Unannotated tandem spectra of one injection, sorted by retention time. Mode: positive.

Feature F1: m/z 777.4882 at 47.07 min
     Ion m/z    Rel. Int.
-------------------------
    323.2742          112
    390.4031          240
    449.2621          142
    468.2125          199
    471.4442          131
    480.2989          681
    481.1470          138
    505.5916          110
    519.9567          107
    547.5631          164
    559.3190          126
    592.4399          228
    611.8593          194
    621.4384          108
    648.3512          555
    692.4302          136
    717.5190          241
    721.4141          150
    732.6078          304
    758.8573          212
    759.7765          999
    760.6038          690

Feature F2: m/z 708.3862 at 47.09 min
     Ion m/z    Rel. Int.
-------------------------
    325.3652           12
    353.3964           15
    401.3039           12
    550.3748           12
    565.5082           12
    569.1108           49
    579.4996           17
    607.5984           63
    621.3895          999
    622.1615           21
    662.7334           33
    663.6404          701
    664.9500           44
    667.3958          185
    678.4177           10
    690.6198           34
    691.5934           42

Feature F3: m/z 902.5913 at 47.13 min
     Ion m/z    Rel. Int.
-------------------------
    425.2834           35
    516.3987           64
    590.5020           53
    601.5602           62
    603.5724          999
    604.8658           39
    605.5751           45
    618.7090           36
    644.3602           34
    645.9082          104
    810.5758           34
    812.7092           38
    820.5632           73
    827.7554           46
    842.4429           55
    846.3785           50
    857.4794           57
    860.4491           34
    868.0334           59
    874.0215          199
    884.2843           48
    886.1007           74

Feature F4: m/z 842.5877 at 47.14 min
     Ion m/z    Rel. Int.
-------------------------
    523.6266          960
    533.4060          677
    564.4194          392
    567.6692          513
    571.6443          792
    572.6898          399
    573.4487          361
    585.5592          639
    586.5593          534
    587.6523          651
    599.6433          409
    623.9432          353
    628.8594          327
    703.6168          359
    758.3844          342
    772.5172          330
    786.5840          378
    798.1993          349
    807.8734          999
    824.0355          738
    824.7107          859
    825.6794          962

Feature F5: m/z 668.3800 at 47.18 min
     Ion m/z    Rel. Int.
-------------------------
    271.2076           15
    272.2128           22
    279.1173           21
    280.1203           19
    311.2979           34
    335.1801           26
    336.1836           49
    337.1869           34
    433.1595           10
    454.1331           13
    509.1901           16
    510.1944          102
    511.1963          159
    566.2570           53
    567.2594          154
    622.3199          123
    623.3236          999
    639.3259           13

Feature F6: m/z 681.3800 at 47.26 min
     Ion m/z    Rel. Int.
-------------------------
    265.2018           31
    354.1741           27
    382.1969           29
    397.2660          146
    402.9435           50
    434.2959           35
    463.2878           26
    534.6077           24
    586.4996           30
    621.5023          196
    622.3767          999
    623.3267           72
    625.4015           78
    626.1588           31
    629.5154           22
    635.4417           24
    639.5166           71
    649.1978           22
    654.4620           22
    663.6439          111
    664.6461           72
    671.8671           31

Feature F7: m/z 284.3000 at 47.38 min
     Ion m/z    Rel. Int.
-------------------------
    102.1423           92
    135.1159           36
    137.1518           41
    149.1423           33
    158.1405          108
    165.1909           37
    166.1638           37
    171.2207           42
    172.2071           36
    177.1671           52
    180.1039           21
    183.2074           40
    185.1471           35
    195.1424           23
    200.2130           28
    213.2567           35
    239.2578           49
    248.2345          254
    249.2080          526
    250.0768           43
    266.2085          340
    267.3374          999

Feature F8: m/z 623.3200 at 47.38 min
     Ion m/z    Rel. Int.
-------------------------
    147.1184          294
    148.1217          166
    161.1343           32
    189.1656           61
    190.1689           40
    223.0545           48
    239.0496           58
    240.0530           35
    244.9999          257
    246.0032           52
    247.0042           30
    295.1123           42
    296.1162           45
    321.0317           87
    322.0357           60
    377.0953          133
    378.0980          143
    379.1007           44
    433.1586          526
    434.1617          911
    435.1643          410
    623.3236          999

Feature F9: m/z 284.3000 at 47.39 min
     Ion m/z    Rel. Int.
-------------------------
    102.1312           32
    110.1158           31
    116.1229           88
    124.1539           27
    125.0408           37
    126.1108           29
    137.1443           42
    143.0176           28
    152.1857           44
    153.1644           37
    164.1900           21
    167.2000           44
    178.0991           27
    182.0401           28
    193.1467           28
    200.1994           82
    214.2567          106
    226.8740           56
    248.2549          166
    265.3338           71
    266.3139          287
    267.2393          999

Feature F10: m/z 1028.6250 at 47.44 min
     Ion m/z    Rel. Int.
-------------------------
    233.0838          122
    339.3033          126
    397.3957           93
    407.3624          118
    590.0197          184
    612.5177           98
    642.6338          138
    676.7405           99
    701.6532          112
    786.7675          326
    826.1754          318
    834.6230           89
    867.1053           90
    904.7805          118
    908.4681          283
    914.6675          999
    943.2809           97
    947.7657          106
    968.7850          164
    970.6956          830
    992.5969           93
   1002.7990          113

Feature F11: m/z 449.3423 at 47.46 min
     Ion m/z    Rel. Int.
-------------------------
    109.0711           27
    168.1444           30
    179.0818           33
    243.1033           51
    265.2491           26
    289.3415           28
    311.3656           28
    319.3795           43
    337.3201           32
    357.2764           27
    361.3817           29
    375.4203           27
    385.4567           29
    390.3910           26
    393.2622          115
    394.1181           33
    403.4289           62
    413.4740           39
    420.4000           33
    422.2719           30
    431.4828          999
    432.4966          178

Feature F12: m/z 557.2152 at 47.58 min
     Ion m/z    Rel. Int.
-------------------------
    183.1902          114
    271.3091           13
    340.0429          133
    357.3932           10
    501.3976           59
    505.4423           12
    522.5725           26
    538.0941           11
    539.3597          179
    540.2783          999

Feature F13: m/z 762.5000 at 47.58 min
     Ion m/z    Rel. Int.
-------------------------
     97.0844           75
    115.1527           62
    142.1238          688
    177.8324           85
    179.1096          112
    184.0752          999
    185.0797          132
    186.0798          130
    219.1761          711
    220.1791          270
    241.9156           79
    314.3056          126
    315.3112          824
    316.3138          995
    462.7128           87
    548.0390           73
    637.9022           76
    644.8979           85

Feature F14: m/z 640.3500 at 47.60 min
     Ion m/z    Rel. Int.
-------------------------
     93.8980           36
     94.9483           37
    311.2975          116
    312.3016          100
    331.1346           67
    332.1353          104
    346.9660           51
    359.8097           44
    383.7380           50
    387.1980          113
    388.2015          129
    433.1573          166
    434.1614          267
    434.8067           45
    527.1881           67
    528.1970           95
    556.1443           55
    583.2501          265
    584.2571          999
    608.5508           44
    629.7571           51

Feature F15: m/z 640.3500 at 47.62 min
     Ion m/z    Rel. Int.
-------------------------
    312.3885           39
    331.1524           27
    359.0744           24
    387.2349           66
    388.2811           64
    399.3700           34
    433.2337          167
    434.1822          257
    476.5382           44
    494.2110          121
    527.1512           30
    534.2225           30
    564.7813           31
    582.4131           82
    583.3973          275
    584.2682          999
    585.2926           95
    595.6614           30
    604.6231           58
    622.5999          162
    623.4009          880
    624.3926           28

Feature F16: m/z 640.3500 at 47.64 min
     Ion m/z    Rel. Int.
-------------------------
    367.3817           15
    387.2852           47
    388.3502           54
    433.2463          118
    434.2091          200
    472.4374           27
    505.5425           18
    508.5615           15
    528.2831           16
    532.1297           17
    534.2533           38
    555.3940           22
    559.4497           24
    577.5187           56
    582.4083           49
    583.3682          168
    584.3400          843
    585.4492           82
    595.4050           26
    622.7856          244
    623.4603          999
    632.2242           35

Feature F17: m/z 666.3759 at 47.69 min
     Ion m/z    Rel. Int.
-------------------------
    213.1660           11
    215.1457           33
    223.0544           44
    241.1982           10
    243.1764           12
    271.2085           71
    279.1173           98
    335.1804           97
    433.1586           62
    453.1284           76
    509.1905          425
    565.2540          146
    621.3169          999

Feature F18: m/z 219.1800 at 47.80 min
     Ion m/z    Rel. Int.
-------------------------
     95.0502           20
    105.0459           21
    141.0018          120
    149.1342            5
    203.1452           37
    219.1765          999

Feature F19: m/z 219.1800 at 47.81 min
     Ion m/z    Rel. Int.
-------------------------
    107.0713           55
    119.1063           41
    121.0810           51
    123.1580          198
    135.1753          262
    137.1734          179
    140.9811          999
    142.0394           80
    145.1098           78
    149.0477          260
    161.1030           99
    177.2062          494
    178.0312           95
    201.1629          580
    216.9596          102

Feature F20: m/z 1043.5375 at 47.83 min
     Ion m/z    Rel. Int.
-------------------------
    329.2556           25
    531.3832           22
    540.4386           40
    609.3866           25
    627.4537           35
    710.4424           20
    727.5835           29
    764.5637           63
    787.7340           20
    788.8481           23
    802.2542          420
    819.5916           27
    847.7786           30
    856.7440           34
    858.2877          999
    864.3936           22
    913.2454           46
    914.3256          755
    958.7363           24
    970.4650           45
    987.6583           27
   1007.7112           21

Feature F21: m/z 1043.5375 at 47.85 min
     Ion m/z    Rel. Int.
-------------------------
    259.1436           24
    627.3589           44
    652.0349           31
    674.5791           38
    705.7999           30
    708.3607           33
    752.3270           29
    779.7084           28
    800.0002           22
    802.3362          519
    831.7141           21
    855.9061           22
    857.7087          213
    858.3491          999
    907.7808           32
    913.8611          151
    914.5397          463
    958.7961           22
    970.7759           46
   1011.9064           44
   1025.2002           20
   1026.6782           23

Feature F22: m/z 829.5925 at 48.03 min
     Ion m/z    Rel. Int.
-------------------------
    203.1636           50
    219.0981          999
    491.4099           21
    515.5349           25
    546.5345           23
    566.3180           45
    572.5951           20
    573.5219          142
    574.5905           66
    587.7869           23
    612.1844           44
    728.5131           32
    730.3538           22
    744.0455           23
    753.7169           19
    772.7155           21
    773.6154           46
    776.6777           23
    784.6965           50
    804.2720           29
    811.6327           63
    812.5842           68

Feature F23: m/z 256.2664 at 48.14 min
     Ion m/z    Rel. Int.
-------------------------
    112.9763           55
    116.0937          209
    140.1861           78
    143.1291          130
    154.1508           84
    158.1416          199
    167.1864          169
    181.2268           65
    182.1950          180
    196.1936          539
    200.0742          164
    214.1978           62
    220.1403          148
    228.1672          110
    238.2705          999

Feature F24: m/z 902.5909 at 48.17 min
     Ion m/z    Rel. Int.
-------------------------
    323.0887           36
    453.3561           35
    464.2847           27
    535.6639           29
    546.6743           31
    601.4713           51
    602.9197           84
    603.7150          999
    604.7257           42
    605.7692           52
    621.4207           74
    622.6105           54
    629.7786           33
    647.5532           47
    668.7756           45
    842.5465           35
    846.5314           37
    857.5074          103
    859.4009           34
    867.6698           48
    884.5007           44
    885.9268          200

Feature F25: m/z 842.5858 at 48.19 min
     Ion m/z    Rel. Int.
-------------------------
    289.1963          346
    297.0350          389
    425.3322          388
    499.0530          328
    551.5864          330
    559.5908          516
    563.6763          411
    571.9838          343
    585.5793          923
    586.4852          688
    587.5391          437
    588.6923          424
    600.5968          543
    615.2853          584
    624.4280          426
    645.6199          411
    702.4417          443
    745.1157          326
    782.5625          854
    786.3030          343
    808.6151          322
    824.4556          999

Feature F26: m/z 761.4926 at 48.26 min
     Ion m/z    Rel. Int.
-------------------------
    102.1305           25
    128.1241           26
    138.0854           26
    149.9425           29
    179.1076           46
    184.0752          396
    185.0779           47
    219.1763          627
    265.1139           28
    273.0700           31
    314.3081          536
    315.3116          999
    316.3165           69
    335.2926           33
    338.6952           28
    397.0387           36
    501.2892           36
    598.1941           24
    638.5793           27
    640.1718           28

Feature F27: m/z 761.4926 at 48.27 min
     Ion m/z    Rel. Int.
-------------------------
    179.0346           22
    184.1591           14
    185.1103           10
    203.1879           75
    219.1259          999
    269.2661           13
    314.3907           16
    315.3324           59
    464.1962           18
    508.1389           19
    520.3635           38
    576.2076           71
    631.2539           12
    632.3994           93
    660.5321           11
    688.3364          184
    705.3669           12
    716.3966           18
    743.0438           22
    744.3295          207

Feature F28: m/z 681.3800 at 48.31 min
     Ion m/z    Rel. Int.
-------------------------
    195.1223           63
    412.7709           37
    428.0536           32
    499.2216           31
    571.6178           28
    595.4290           30
    596.4427           47
    598.5253           44
    616.2142           36
    618.5706           28
    621.3427          131
    622.4220          999
    623.2708           70
    625.2947           58
    627.1315           41
    635.4557           26
    639.4606          181
    645.0584           62
    646.4525           84
    652.8057           28
    663.4457          100
    664.4485           72

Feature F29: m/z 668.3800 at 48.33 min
     Ion m/z    Rel. Int.
-------------------------
    223.0540           29
    271.2076           29
    272.2114           37
    273.2149           26
    279.1170           52
    280.1203           50
    281.1236           22
    335.1795           27
    336.1838           51
    337.1869           39
    433.1571           21
    434.1611           35
    435.1631           38
    454.1311           42
    455.1335           53
    509.1889           32
    510.1938          170
    511.1958          284
    566.2570           33
    567.2588          105
    622.3188          116
    623.3231          999

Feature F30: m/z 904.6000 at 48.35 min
     Ion m/z    Rel. Int.
-------------------------
    342.1758          131
    443.4206          111
    517.3492          125
    603.8352          287
    605.5803          539
    606.7983          206
    609.2154          136
    623.4435          315
    624.6016          129
    631.8433           90
    633.6931          101
    645.3539          140
    704.3837          156
    714.5009          123
    734.5411          142
    771.5472          145
    819.7167           99
    829.3188          108
    841.5212          106
    844.6927           93
    886.4694          410
    887.8900          999

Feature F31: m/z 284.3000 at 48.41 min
     Ion m/z    Rel. Int.
-------------------------
     88.0927           91
    100.0764           27
    114.1202           27
    125.0264           51
    127.0929           30
    130.0247           32
    139.0785           36
    157.1914           41
    158.1705           51
    171.2191           88
    179.0645           27
    191.0610           51
    200.2476           57
    214.1484           81
    223.0681           37
    224.2820           30
    248.1655          296
    249.2094          583
    249.8157           37
    256.2370           66
    266.1865          581
    267.3194          999

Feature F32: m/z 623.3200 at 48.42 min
     Ion m/z    Rel. Int.
-------------------------
    239.0730           47
    245.0386           43
    280.1571           46
    295.1541           49
    296.1615           46
    321.0702           59
    336.2224           46
    352.2525           53
    361.2162           63
    377.1485          127
    378.1689           99
    417.2353          353
    433.2457          617
    434.2151          999
    435.1833          239
    454.2022           83
    509.2717           63
    510.2667          195
    511.2714          171
    565.3698           42
    566.3699          277
    567.3333          393

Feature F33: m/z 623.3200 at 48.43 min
     Ion m/z    Rel. Int.
-------------------------
    215.1494           40
    271.2513           45
    272.3035           49
    295.1224           47
    321.0663           54
    336.2266           51
    351.2586           53
    352.2385           77
    361.1347           56
    377.1548          112
    378.1561          106
    417.2365          376
    433.2346          678
    434.2169          999
    435.2333          278
    453.2850           41
    454.2330           86
    509.3400           61
    510.2931          235
    511.2443          160
    566.3458          293
    567.3485          390

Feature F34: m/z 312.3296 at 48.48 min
     Ion m/z    Rel. Int.
-------------------------
     97.1332           82
     98.0689           46
    110.0448           91
    111.0885           58
    135.0654           68
    140.1278           48
    151.1472           59
    153.1153           60
    156.8907           56
    192.2451           42
    194.0853           44
    198.1492           77
    220.2071           58
    228.1477           99
    240.2092          649
    242.2381           44
    247.9786           67
    258.2671          137
    276.3195          177
    277.2891          187
    294.3357          999
    295.3145          589

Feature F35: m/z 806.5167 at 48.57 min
     Ion m/z    Rel. Int.
-------------------------
    241.1465           93
    370.1549          514
    371.2207           68
    435.4889           13
    521.6067           14
    535.5127           60
    547.6387           16
    549.6302           15
    563.6185           13
    588.3757          999
    589.4446          190
    689.3925           11
    788.7692           11
    806.5245          586

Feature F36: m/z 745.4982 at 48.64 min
     Ion m/z    Rel. Int.
-------------------------
    203.1060           66
    219.1380          999
    219.8264           46
    504.3313           17
    540.1464           17
    560.3899           16
    604.7023           37
    614.7092           21
    616.3077           24
    633.6423           13
    644.4959           17
    659.4149           27
    660.5254           13
    672.3625          129
    677.5094           16
    682.7305           12
    689.5076          149
    700.4731           21
    707.6267           16
    715.5103           48
    727.0470           37
    728.5370          363

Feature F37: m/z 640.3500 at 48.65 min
     Ion m/z    Rel. Int.
-------------------------
    296.9814           13
    353.2868           21
    371.3261           13
    375.2286           20
    377.2198           18
    387.3606           30
    388.3320           32
    433.2743           97
    434.2051          112
    435.2647           19
    529.2695           18
    530.3954           18
    576.2230           29
    577.6689           26
    583.3457          118
    584.3523          410
    585.4557           20
    595.4051           13
    605.1368           23
    619.3112           18
    623.4333          999
    624.4906           33

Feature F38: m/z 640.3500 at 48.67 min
     Ion m/z    Rel. Int.
-------------------------
    311.3230           13
    359.4173           13
    371.4173           24
    377.2669           17
    387.3041           19
    388.3122           48
    433.2284           94
    434.2451           91
    437.2484           12
    530.3280           31
    535.7593           13
    577.4095           16
    579.5784           14
    582.7240           21
    583.3716          127
    584.3229          376
    585.3905           19
    595.6467           15
    605.7150           14
    621.9267           20
    623.4783          999
    624.2598           12

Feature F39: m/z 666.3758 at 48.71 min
     Ion m/z    Rel. Int.
-------------------------
    213.1654           12
    215.1449           33
    223.0542           43
    243.1772           11
    271.2081           71
    279.1172           99
    335.1803          102
    377.0953           10
    433.1580           69
    453.1266           85
    509.1899          427
    565.2531          134
    621.3163          999

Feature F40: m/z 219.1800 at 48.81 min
     Ion m/z    Rel. Int.
-------------------------
     76.9259          115
    121.0982           86
    135.1620          102
    139.1599           61
    141.0095          999
    145.1920          102
    149.1216          284
    159.0755          189
    177.1123          155
    191.1890          117
    201.1212          263
    202.1033           46
    203.1386          313

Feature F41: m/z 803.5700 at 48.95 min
     Ion m/z    Rel. Int.
-------------------------
    188.0353           17
    203.1354           67
    204.1764           79
    219.1252          999
    220.1263          740
    221.1014          165
    505.3200           18
    506.2424           22
    546.6417           19
    560.5638           24
    586.4719           18
    617.5049           26
    618.4401           38
    673.6050           20
    728.9301           19
    730.3875          191
    747.5477           35
    773.3274           17
    784.4950           61
    785.7030          172
    786.5369          484
    794.7184           28

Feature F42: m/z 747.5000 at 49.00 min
     Ion m/z    Rel. Int.
-------------------------
    203.0711           99
    204.0672           45
    219.1372          999
    220.1533          959
    221.2527          217
    505.2701           43
    554.0294           29
    559.8726           21
    604.1323           27
    606.5913           40
    618.3527           44
    672.2716           42
    673.2625           44
    674.4730          212
    687.3423           18
    688.5752           17
    689.6017           60
    691.4858           26
    728.2972           58
    729.8351          233
    730.4823          635
    731.1775           21

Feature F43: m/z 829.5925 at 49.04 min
     Ion m/z    Rel. Int.
-------------------------
    203.1104           66
    219.1311          999
    545.9192           22
    565.6473           25
    573.6721           74
    574.5499           27
    611.5365           25
    617.4769           41
    623.3354           35
    640.5868           24
    682.2708           23
    728.5935           38
    741.3090           22
    770.5532           22
    771.5728           36
    772.7042           22
    773.5060           48
    784.4771           64
    809.2748           24
    810.6464           34
    811.4871           56
    812.7030           63

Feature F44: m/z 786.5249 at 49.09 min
     Ion m/z    Rel. Int.
-------------------------
    184.0189          999
    309.2101          155
    311.3537          233
    371.2692           91
    433.4899          139
    450.1103          112
    506.2995           95
    568.4489          302
    574.4384           98
    616.7767          110
    641.4680          123
    646.4599          132
    674.3694          160
    716.5059          229
    728.5865          133
    729.5803          131
    730.4402          841
    731.4741          202
    747.7516          129
    750.8988           91
    768.2637          599
    769.4711          732

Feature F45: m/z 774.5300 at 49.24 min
     Ion m/z    Rel. Int.
-------------------------
    184.0387           92
    219.1701          257
    220.2202          184
    310.2771          999
    369.1673           73
    385.2667           96
    390.3388          199
    419.4283           49
    448.6745           64
    508.0272          114
    643.3230           63
    645.6049           59
    674.6934           67
    687.3921           63
    689.8143           56
    711.7484           65
    714.9500           75
    718.4335           55
    729.4989           60
    756.3826          327
    757.0641           88
    757.7775          130

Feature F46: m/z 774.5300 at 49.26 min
     Ion m/z    Rel. Int.
-------------------------
    219.1909          543
    310.2583          999
    390.3554           90
    469.3821           71
    505.3354           66
    508.2078           58
    518.6907           41
    524.3231           48
    542.9390           49
    601.7610           48
    628.6147           69
    644.6300           57
    651.8716           45
    673.7648          127
    711.7870          114
    713.9360           46
    714.5807          136
    718.3263          135
    729.1827          127
    742.5490           82
    756.5527          336
    757.6072          400

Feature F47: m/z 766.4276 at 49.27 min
     Ion m/z    Rel. Int.
-------------------------
    100.9868           27
    119.1535           29
    128.1082          160
    133.0864           43
    142.0498           30
    144.8446           32
    146.1187           57
    168.8771           31
    184.0750           60
    188.0611           26
    218.7868           28
    258.8397           28
    499.4162           30
    539.9467           29
    548.2775          101
    651.4329           29
    726.8196           29
    747.8186           28
    763.0054           29
    763.9499           39
    766.4390          999

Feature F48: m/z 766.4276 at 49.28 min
     Ion m/z    Rel. Int.
-------------------------
    234.8081           53
    329.2171           50
    330.1041           48
    349.1130           45
    370.2041           72
    487.3690           70
    493.5051           57
    495.5074           87
    521.5999           68
    548.3707          266
    549.1387           45
    576.5223           72
    599.9537           48
    620.5498           47
    625.7029          449
    640.4622          145
    644.9283           48
    649.2333           59
    708.7706           48
    710.5190           78
    748.3970          999
    749.6454          261

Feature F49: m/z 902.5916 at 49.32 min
     Ion m/z    Rel. Int.
-------------------------
    322.7640           19
    339.3698          149
    457.4898           22
    486.5904           27
    501.4402           26
    603.7025          999
    605.6671          104
    621.3893           88
    622.6057           35
    629.7045           70
    636.7292           29
    683.5057           28
    684.5586           50
    702.1165           27
    771.5304           27
    815.6102           25
    857.7637           49
    859.1234           25
    867.8771           37
    882.3000           22
    885.1204           53
    886.0043          182

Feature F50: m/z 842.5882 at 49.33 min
     Ion m/z    Rel. Int.
-------------------------
    552.5312          319
    557.3999          223
    560.5339          223
    571.4619          244
    572.5708          261
    577.5155          256
    585.5338          345
    587.6213          337
    623.4281          458
    624.4186          239
    664.5100          237
    730.4839          300
    736.4374          284
    768.6414          420
    784.3356          249
    785.5217          420
    786.5422          939
    813.6230          999
    814.3779          222
    824.0217          846
    824.9716          528
    825.8097          279

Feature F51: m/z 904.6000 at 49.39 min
     Ion m/z    Rel. Int.
-------------------------
    320.1066           79
    501.8774          181
    536.3475           92
    574.6835           81
    603.6851          590
    604.7841          217
    605.6892          999
    606.6080          100
    621.4924          119
    622.5312          101
    633.8718          153
    698.6254           87
    743.9137           92
    756.6125           73
    782.5470           96
    820.1866           75
    833.1989           80
    841.9041          121
    851.8632           83
    859.8882          101
    886.9478          124
    887.8851          335

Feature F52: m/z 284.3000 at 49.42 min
     Ion m/z    Rel. Int.
-------------------------
    100.1181           14
    110.1230           17
    116.0268           47
    137.1650           19
    150.1683           39
    152.1659           25
    153.0420           13
    154.1719           28
    157.1982           24
    168.2196           20
    199.7627           33
    223.1163           14
    225.2250           15
    226.1834           18
    228.2331           87
    238.2064           19
    249.2529          410
    250.0204           17
    264.1707           16
    266.2785          298
    267.2610          999
    268.1449           49

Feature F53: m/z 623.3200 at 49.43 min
     Ion m/z    Rel. Int.
-------------------------
    239.0402           48
    272.2579           70
    279.1068           59
    280.0661           47
    295.1241           47
    336.1949           71
    337.2115           52
    351.1847           48
    352.1877           62
    361.1129           75
    377.1099           94
    378.1225          107
    417.2021          430
    433.1845          651
    434.1880          999
    435.1848          220
    454.2218           81
    509.2893           71
    510.2515          233
    511.2410          199
    566.3336          325
    567.2937          549

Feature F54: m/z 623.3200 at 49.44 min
     Ion m/z    Rel. Int.
-------------------------
    271.2142           50
    272.3035           68
    279.1587           51
    321.1556           62
    335.1860           50
    336.2039           72
    351.1870           49
    352.2096           68
    361.1266           72
    377.1378          105
    378.2274          111
    417.1958          489
    433.2082          627
    434.2176          999
    435.2189          245
    453.1869           67
    454.2411           86
    509.2538           70
    510.2635          293
    511.2587          259
    566.3443          383
    567.3284          667

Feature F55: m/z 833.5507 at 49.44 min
     Ion m/z    Rel. Int.
-------------------------
    107.0505           21
    117.0921           22
    163.1134          311
    184.0749           16
    219.1766          999
    233.1584           13
    334.1807           21
    344.1635           28
    362.1746          189
    380.1855           32
    468.2173           48
    486.2280           12
    524.2819           36
    552.3508           19
    770.5189           19

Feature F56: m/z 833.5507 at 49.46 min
     Ion m/z    Rel. Int.
-------------------------
    219.1537           59
    486.2437           37
    524.2919           31
    542.2762           57
    592.4012           24
    630.4238           19
    648.3342          140
    686.3870          196
    702.9067           17
    704.4330          999
    742.4852          102
    760.3916          195
    770.6271           36
    798.5292           40
    816.7272           12

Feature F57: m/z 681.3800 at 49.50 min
     Ion m/z    Rel. Int.
-------------------------
    171.0876           26
    227.1004           73
    370.0237           48
    397.2440          166
    434.2752           43
    487.1282           40
    493.4412           41
    511.6541           24
    565.4179           23
    569.3366           27
    596.3765           43
    607.8802           29
    616.5383           28
    621.3820          127
    622.3791          999
    625.4353           75
    627.9692           63
    639.3649           68
    646.4567           49
    652.4550           27
    663.5673          198
    664.5641           54

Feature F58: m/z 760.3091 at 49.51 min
     Ion m/z    Rel. Int.
-------------------------
    104.0718           17
    118.0874           11
    184.0752          181
    314.3083          999
    508.0252           33
    760.3090          940

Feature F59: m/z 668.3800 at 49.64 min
     Ion m/z    Rel. Int.
-------------------------
    271.2084           12
    272.2121           20
    273.2145           11
    279.1173           14
    280.1204           15
    281.1227           11
    335.1798           25
    336.1835           46
    337.1864           30
    455.1331           11
    509.1887           18
    510.1938           97
    511.1960          149
    566.2565           58
    567.2595          159
    622.3198          114
    623.3232          999

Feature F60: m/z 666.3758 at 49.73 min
     Ion m/z    Rel. Int.
-------------------------
    213.1658           10
    215.1453           34
    223.0541           43
    241.1974           10
    243.1768           11
    271.2084           75
    279.1173           98
    335.1804           97
    433.1586           73
    453.1277           81
    509.1904          405
    565.2538          142
    621.3165          999

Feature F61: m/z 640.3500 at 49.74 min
     Ion m/z    Rel. Int.
-------------------------
    117.0112          162
    133.0874          114
    147.0226           57
    181.0287           79
    314.1281           61
    321.0316           90
    331.1340          999
    332.1371          782
    369.1877          172
    370.1902          274
    377.0957          363
    378.0982          253
    387.1966          385
    388.1998          507
    433.1587          498
    434.1612          749
    453.1009           66
    527.1913          119
    528.1982          144
    583.2529          157
    584.2592          555
    622.3174          169

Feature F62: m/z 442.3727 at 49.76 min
     Ion m/z    Rel. Int.
-------------------------
    179.9606           22
    264.0523           21
    311.0875           65
    367.1485           48
    387.1182          999
    415.4711           24
    434.8237           23
    442.3753           94

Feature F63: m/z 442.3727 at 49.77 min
     Ion m/z    Rel. Int.
-------------------------
    162.0884           10
    217.1468           18
    219.1978           35
    221.2339           20
    257.3051           12
    286.7787           11
    298.2878           11
    313.2000           54
    316.1291           12
    317.1511           27
    329.8927           26
    366.3449           11
    369.0851           85
    379.3460           16
    387.1981          252
    388.3409           14
    396.2589           12
    406.4418           21
    424.3685          999
    425.3974          125
    433.0392           16

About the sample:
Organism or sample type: Mus musculus
Instrument: LTQ Orbitrap Velos
Preparation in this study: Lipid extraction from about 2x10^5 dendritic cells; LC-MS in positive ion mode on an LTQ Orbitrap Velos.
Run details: material: dendritic cells; treatment: untreated; method: lipidomics, positive mode, LTQ Orbitrap Velos; time: 0 h
Data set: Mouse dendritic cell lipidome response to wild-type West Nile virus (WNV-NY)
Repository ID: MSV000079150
